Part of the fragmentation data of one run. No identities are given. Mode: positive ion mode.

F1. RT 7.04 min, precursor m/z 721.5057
101.071 = 2
133.085 = 2
211.212 = 2
388.176 = 2
542.487 = 4
721.506 = 100

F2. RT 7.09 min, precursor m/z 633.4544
174.974 = 2
184.074 = 7
224.040 = 2
234.995 = 3
275.976 = 2
305.152 = 2
419.213 = 3
481.320 = 2
633.454 = 100

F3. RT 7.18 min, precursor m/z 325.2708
133.100 = 9
323.137 = 5
325.272 = 100

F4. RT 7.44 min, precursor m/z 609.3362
134.989 = 2
283.263 = 2
290.941 = 2
291.225 = 2
309.151 = 2
311.164 = 2
327.159 = 3
328.185 = 2
329.174 = 6
330.174 = 2
347.187 = 16
348.184 = 2
365.200 = 3
366.200 = 2
391.240 = 2
607.388 = 1
609.341 = 100

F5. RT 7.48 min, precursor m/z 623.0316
289.944 = 6
290.928 = 4
291.938 = 4
331.955 = 10
351.960 = 9
352.947 = 4
353.954 = 6
393.970 = 21
413.976 = 14
415.972 = 13
455.988 = 18
457.986 = 5
475.993 = 23
477.989 = 38
478.985 = 5
540.006 = 100
541.008 = 13
558.017 = 34
623.032 = 99

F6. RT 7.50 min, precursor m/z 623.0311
269.936 = 4
287.950 = 4
289.943 = 5
291.937 = 4
331.954 = 12
333.950 = 6
351.958 = 9
352.942 = 3
353.954 = 5
373.964 = 4
391.974 = 4
393.969 = 22
395.965 = 4
413.976 = 14
415.973 = 12
455.990 = 19
457.985 = 5
475.993 = 23
477.989 = 39
478.984 = 5
540.006 = 100
541.005 = 12
558.016 = 31
559.013 = 4
623.032 = 99

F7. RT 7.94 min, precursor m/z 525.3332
279.136 = 3
376.978 = 3
395.206 = 3
467.293 = 6
522.596 = 12
523.611 = 4
525.332 = 100

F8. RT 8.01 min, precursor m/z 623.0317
125.991 = 4
269.937 = 5
287.948 = 4
289.944 = 8
290.929 = 6
291.939 = 5
311.947 = 4
329.957 = 4
331.953 = 10
333.945 = 4
349.965 = 4
351.959 = 9
352.944 = 4
353.955 = 4
371.964 = 4
373.969 = 4
393.971 = 26
395.966 = 5
411.980 = 4
413.976 = 15
415.972 = 15
455.987 = 20
457.982 = 5
475.994 = 24
477.989 = 42
478.982 = 4
540.005 = 100
541.011 = 11
558.017 = 34
559.018 = 3
623.033 = 95

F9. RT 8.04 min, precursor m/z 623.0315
204.974 = 3
269.937 = 4
287.951 = 4
289.944 = 6
290.927 = 4
291.939 = 4
329.960 = 4
331.954 = 12
351.959 = 9
353.958 = 4
373.965 = 4
393.969 = 24
395.965 = 4
413.976 = 14
415.973 = 14
455.987 = 19
457.982 = 5
475.995 = 23
477.989 = 38
478.985 = 4
540.006 = 100
541.010 = 10
558.015 = 31
623.032 = 90

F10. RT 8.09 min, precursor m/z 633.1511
167.057 = 6
223.061 = 17
225.041 = 9
226.047 = 7
227.033 = 14
270.016 = 5
284.041 = 5
285.006 = 7
299.060 = 7
300.066 = 7
301.061 = 13
302.070 = 6
355.083 = 5
356.071 = 8
357.064 = 18
358.067 = 6
359.029 = 7
360.029 = 9
361.033 = 4
372.096 = 5
373.103 = 5
375.080 = 8
631.460 = 4
633.148 = 100

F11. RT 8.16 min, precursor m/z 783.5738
107.966 = 3
184.073 = 95
184.126 = 3
186.077 = 3
238.236 = 3
281.174 = 3
301.151 = 6
302.144 = 4
393.296 = 100
394.299 = 25
395.314 = 5
413.266 = 84
414.270 = 19
415.271 = 4

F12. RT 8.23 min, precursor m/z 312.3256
102.097 = 8
230.135 = 9
275.269 = 4
312.327 = 100

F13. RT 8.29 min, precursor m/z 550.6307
107.086 = 5
241.139 = 4
279.278 = 5
280.264 = 12
282.281 = 13
297.288 = 10
298.344 = 4
425.489 = 4
493.997 = 5
535.506 = 4
550.631 = 100

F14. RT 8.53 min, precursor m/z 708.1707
125.001 = 10
184.072 = 99
185.073 = 20
193.161 = 8
223.066 = 24
225.065 = 15
279.192 = 8
285.008 = 14
299.059 = 10
300.069 = 12
301.070 = 9
303.064 = 10
304.025 = 9
356.062 = 11
357.065 = 27
358.074 = 12
359.030 = 8
361.026 = 16
393.220 = 9
431.107 = 14
705.482 = 8
708.167 = 100

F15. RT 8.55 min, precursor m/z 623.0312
125.991 = 4
269.940 = 4
287.946 = 4
289.943 = 5
290.928 = 4
291.940 = 4
329.960 = 4
331.954 = 11
333.947 = 4
351.958 = 9
353.956 = 5
393.969 = 22
413.976 = 13
415.974 = 14
455.987 = 21
457.981 = 6
475.994 = 22
477.990 = 38
540.006 = 95
541.008 = 11
558.016 = 32
559.021 = 4
623.032 = 100

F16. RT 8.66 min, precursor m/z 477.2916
130.076 = 5
147.118 = 12
253.041 = 100
254.050 = 7
271.050 = 6
307.104 = 8
309.104 = 44
309.297 = 3
310.108 = 12
327.121 = 4
365.167 = 29
366.164 = 8
461.447 = 4
475.284 = 4

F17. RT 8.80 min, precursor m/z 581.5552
280.260 = 18
281.257 = 6
281.296 = 10
282.279 = 100
283.284 = 14
297.285 = 5
299.310 = 7
300.304 = 6
310.313 = 15
311.299 = 7
312.318 = 6
317.088 = 6
323.305 = 28
324.290 = 69
325.297 = 12
326.299 = 9
327.341 = 11
341.317 = 22
413.257 = 6
579.547 = 14

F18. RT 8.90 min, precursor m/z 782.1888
121.101 = 5
124.999 = 5
167.059 = 7
184.073 = 100
223.069 = 12
225.045 = 5
226.054 = 6
229.039 = 7
244.188 = 6
252.195 = 8
267.998 = 6
285.008 = 18
299.073 = 7
300.059 = 6
301.058 = 14
355.070 = 22
356.067 = 14
357.067 = 9
359.017 = 9
361.028 = 19
362.030 = 5
371.096 = 6
373.090 = 11
431.099 = 7
447.127 = 6
448.121 = 5
611.143 = 5
688.421 = 5
782.190 = 73

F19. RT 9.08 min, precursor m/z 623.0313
125.992 = 4
289.942 = 5
291.937 = 4
331.952 = 11
351.959 = 7
353.955 = 4
393.970 = 20
413.977 = 12
415.974 = 13
455.987 = 16
457.982 = 6
475.994 = 19
477.989 = 37
478.991 = 4
540.006 = 89
541.007 = 10
558.017 = 31
623.032 = 100

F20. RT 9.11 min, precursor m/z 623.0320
269.936 = 4
289.943 = 7
290.929 = 5
329.956 = 4
331.953 = 9
351.961 = 8
353.954 = 5
373.964 = 4
393.970 = 21
413.977 = 14
415.973 = 15
455.985 = 19
457.984 = 6
475.994 = 21
477.989 = 36
478.988 = 4
540.006 = 98
541.008 = 11
558.016 = 32
623.033 = 100

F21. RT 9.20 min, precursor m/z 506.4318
226.221 = 8
251.126 = 4
253.265 = 9
254.250 = 100
255.250 = 5
271.280 = 13
281.290 = 8
282.280 = 84
299.312 = 14
310.313 = 8
325.140 = 4
339.274 = 4
503.366 = 7

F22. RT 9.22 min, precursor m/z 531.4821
104.999 = 4
121.066 = 3
143.068 = 3
273.095 = 3
307.113 = 4
363.177 = 5
529.407 = 4
531.485 = 100

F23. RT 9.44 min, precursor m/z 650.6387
109.098 = 7
236.203 = 5
252.274 = 11
264.269 = 100
265.273 = 24
278.291 = 6
282.282 = 10
372.151 = 5
648.492 = 6

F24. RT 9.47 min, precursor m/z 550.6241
133.096 = 5
135.076 = 5
195.122 = 8
202.957 = 6
281.294 = 8
290.009 = 5
298.355 = 6
365.165 = 5
547.342 = 5
547.390 = 6
550.629 = 100

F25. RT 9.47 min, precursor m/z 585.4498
126.102 = 8
135.101 = 5
163.080 = 7
177.128 = 11
193.086 = 5
208.081 = 5
251.126 = 7
256.232 = 5
264.269 = 14
280.263 = 6
281.247 = 10
282.291 = 8
282.998 = 6
308.294 = 14
310.313 = 9
317.079 = 6
329.970 = 6
333.168 = 7
456.002 = 5
558.021 = 21
567.565 = 9
585.448 = 100

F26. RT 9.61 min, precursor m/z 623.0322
204.974 = 4
269.936 = 4
287.947 = 5
289.944 = 7
290.926 = 4
291.938 = 4
292.922 = 4
311.950 = 3
329.956 = 3
331.954 = 10
333.949 = 4
349.964 = 3
351.960 = 9
353.957 = 5
373.965 = 4
393.971 = 24
395.965 = 4
413.976 = 15
415.972 = 13
455.988 = 18
457.983 = 7
475.992 = 23
477.990 = 38
478.991 = 6
540.006 = 100
541.007 = 11
558.016 = 31
559.020 = 5
623.032 = 84

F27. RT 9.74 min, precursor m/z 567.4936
281.297 = 11
282.099 = 5
282.276 = 56
283.282 = 20
284.288 = 5
299.306 = 16
309.329 = 13
310.310 = 65
311.312 = 25
327.341 = 8
565.351 = 5
567.494 = 100

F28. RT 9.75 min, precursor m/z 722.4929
383.141 = 3
439.202 = 19
440.207 = 6
495.266 = 91
496.268 = 27
497.272 = 6
551.328 = 100
552.331 = 29
553.335 = 7
607.392 = 76
608.394 = 33
609.398 = 7
663.455 = 39
664.456 = 20
665.461 = 4
685.435 = 43

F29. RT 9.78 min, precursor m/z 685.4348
553.331 = 1
685.435 = 100

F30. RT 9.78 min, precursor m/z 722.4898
383.141 = 2
439.203 = 15
440.208 = 5
495.265 = 93
496.269 = 30
497.271 = 5
551.328 = 100
552.331 = 34
553.335 = 6
607.390 = 79
608.393 = 30
609.397 = 6
663.452 = 38
664.457 = 17
665.458 = 4
685.435 = 39

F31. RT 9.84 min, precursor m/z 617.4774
117.973 = 6
125.095 = 7
168.972 = 8
193.016 = 8
232.924 = 7
239.151 = 28
243.941 = 6
245.936 = 7
254.929 = 7
272.949 = 6
288.991 = 7
289.946 = 18
290.176 = 6
311.946 = 8
331.949 = 13
333.948 = 11
351.962 = 9
353.959 = 9
365.094 = 7
373.964 = 6
393.970 = 21
395.969 = 7
413.976 = 36
415.968 = 15
455.989 = 12
475.988 = 24
477.991 = 44
494.002 = 11
540.010 = 100
558.009 = 29
559.314 = 6
559.518 = 71
560.519 = 45
561.519 = 6
615.474 = 8
615.586 = 14

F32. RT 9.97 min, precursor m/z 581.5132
133.975 = 8
137.096 = 4
176.956 = 5
223.116 = 4
282.278 = 8
299.315 = 5
579.480 = 6
581.513 = 100

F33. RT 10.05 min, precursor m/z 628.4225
249.081 = 13
263.059 = 13
265.068 = 7
267.084 = 9
275.073 = 7
277.116 = 8
279.068 = 9
291.092 = 9
293.103 = 12
296.063 = 8
297.057 = 8
309.061 = 8
311.079 = 11
320.099 = 11
325.094 = 15
338.107 = 9
339.105 = 11
353.123 = 13
489.279 = 9
529.321 = 26
530.321 = 30
531.323 = 14
532.327 = 14
543.343 = 12
571.372 = 17
572.374 = 100
573.372 = 28
574.375 = 40
575.372 = 17
585.381 = 15
587.399 = 15
588.403 = 41
589.400 = 9
605.408 = 20
606.412 = 8
625.535 = 9

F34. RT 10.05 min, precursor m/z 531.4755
107.050 = 100
108.051 = 8
121.066 = 9
122.068 = 3
147.083 = 15
149.061 = 60
150.060 = 8
163.112 = 28
164.109 = 3
177.128 = 4
179.106 = 4
189.090 = 4
203.143 = 9
207.100 = 5
219.173 = 17
232.178 = 5
515.461 = 5
516.449 = 7
529.354 = 3

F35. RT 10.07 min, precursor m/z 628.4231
249.080 = 26
251.063 = 10
265.044 = 14
277.068 = 13
278.076 = 10
292.055 = 9
299.052 = 9
307.120 = 15
309.053 = 12
311.083 = 13
313.077 = 11
317.079 = 9
320.088 = 10
339.112 = 16
488.270 = 11
528.305 = 13
529.316 = 42
530.323 = 39
531.319 = 20
532.315 = 12
543.328 = 12
557.347 = 9
571.365 = 34
572.373 = 100
573.375 = 31
574.371 = 47
575.371 = 14
585.397 = 16
586.388 = 9
587.389 = 17
588.398 = 42
589.402 = 13
605.410 = 13
606.415 = 9
625.535 = 18
626.548 = 15

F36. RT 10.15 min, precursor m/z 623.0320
204.973 = 4
269.939 = 4
287.945 = 6
289.946 = 7
290.929 = 4
311.949 = 4
329.958 = 6
331.953 = 11
351.960 = 7
353.954 = 5
373.966 = 4
391.976 = 4
393.970 = 21
413.976 = 12
415.974 = 14
455.985 = 18
457.985 = 5
475.993 = 23
477.990 = 35
540.005 = 100
541.006 = 11
558.015 = 33
559.016 = 4
623.032 = 91

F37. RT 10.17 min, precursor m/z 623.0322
125.993 = 4
287.945 = 6
289.944 = 6
290.926 = 5
329.959 = 4
331.953 = 12
333.951 = 4
351.959 = 7
353.957 = 6
373.962 = 4
393.973 = 19
395.968 = 5
413.977 = 11
415.974 = 11
455.986 = 18
457.988 = 6
475.993 = 21
477.989 = 40
540.006 = 100
541.010 = 10
558.017 = 34
623.032 = 89

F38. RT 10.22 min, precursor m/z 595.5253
134.090 = 6
213.054 = 5
237.108 = 6
309.319 = 13
310.309 = 35
311.306 = 7
327.337 = 7
328.333 = 6
368.178 = 6
430.926 = 5
593.510 = 15
595.524 = 100

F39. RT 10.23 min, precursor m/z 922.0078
123.043 = 4
170.017 = 4
226.043 = 4
359.032 = 11
922.010 = 100

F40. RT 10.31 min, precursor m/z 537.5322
112.062 = 3
133.973 = 5
189.005 = 3
208.970 = 4
254.243 = 3
256.263 = 5
281.293 = 16
282.279 = 100
283.284 = 14
299.305 = 20
300.314 = 5
349.160 = 2
445.140 = 2

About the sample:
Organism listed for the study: Chordata
MS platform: maXis
Method: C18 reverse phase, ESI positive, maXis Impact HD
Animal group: birds
Material: feces (bile acid extract)
Health: no disease reported
Extract: methanol (100%)
Data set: TEST Bile Acids
